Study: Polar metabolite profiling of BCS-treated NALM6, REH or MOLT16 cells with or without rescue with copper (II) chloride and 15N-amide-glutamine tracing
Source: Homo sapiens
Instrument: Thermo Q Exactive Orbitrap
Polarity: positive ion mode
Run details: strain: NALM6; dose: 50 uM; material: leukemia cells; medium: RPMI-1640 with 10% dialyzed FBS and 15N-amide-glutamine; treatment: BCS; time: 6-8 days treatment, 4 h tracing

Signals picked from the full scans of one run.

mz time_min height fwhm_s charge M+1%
270.060 10.48 8.1e4 10 - -
242.175 10.48 7.7e4 33 - -
288.070 10.50 6.7e5 16 - -
158.045 10.50 6.2e5 16 - -
186.040 10.50 4.7e5 13 - -
140.034 10.50 2.6e5 26 - -
364.097 10.50 2.1e5 63 - -
250.055 10.50 1.7e5 15 - -
170.118 10.50 1.1e5 505 - -
246.984 10.53 7.3e5 13 - -
444.078 10.53 5.1e5 15 - -
367.096 10.53 3.5e5 62 - -
449.033 10.53 2.4e5 10 - -
426.068 10.53 1.4e5 10 - -
182.045 10.53 1.2e5 31 - -
380.166 10.53 1.1e5 89 - -
128.144 10.53 7.9e4 145 - -
244.044 10.55 6.8e5 19 - -
264.070 10.55 4.9e5 38 - -
245.112 10.55 3.7e5 13 - -
359.068 10.55 2.2e5 18 - -
375.088 10.55 1.9e5 40 - -
187.022 10.55 1.5e5 16 - -
234.076 10.55 1.2e5 36 - -
70.065 10.55 1.1e5 12 - -
213.016 10.55 9.0e4 9 - -
253.008 10.57 1.8e5 13 - -
439.019 10.57 1.7e5 9 - -
484.096 10.60 3.4e5 16 - -
209.003 10.60 2.5e5 30 - -
485.093 10.60 1.7e5 15 - -
461.015 10.60 1.6e5 10 - -
90.091 10.60 7.7e4 34 - -
228.232 10.60 7.0e4 25 - -
475.094 10.62 2.3e5 37 - -
333.104 10.62 2.1e5 16 - -
201.051 10.62 2.1e5 18 - -
248.087 10.62 1.5e5 19 - -
301.052 10.62 1.2e5 46 - -
81.045 10.62 9.2e4 160 - -
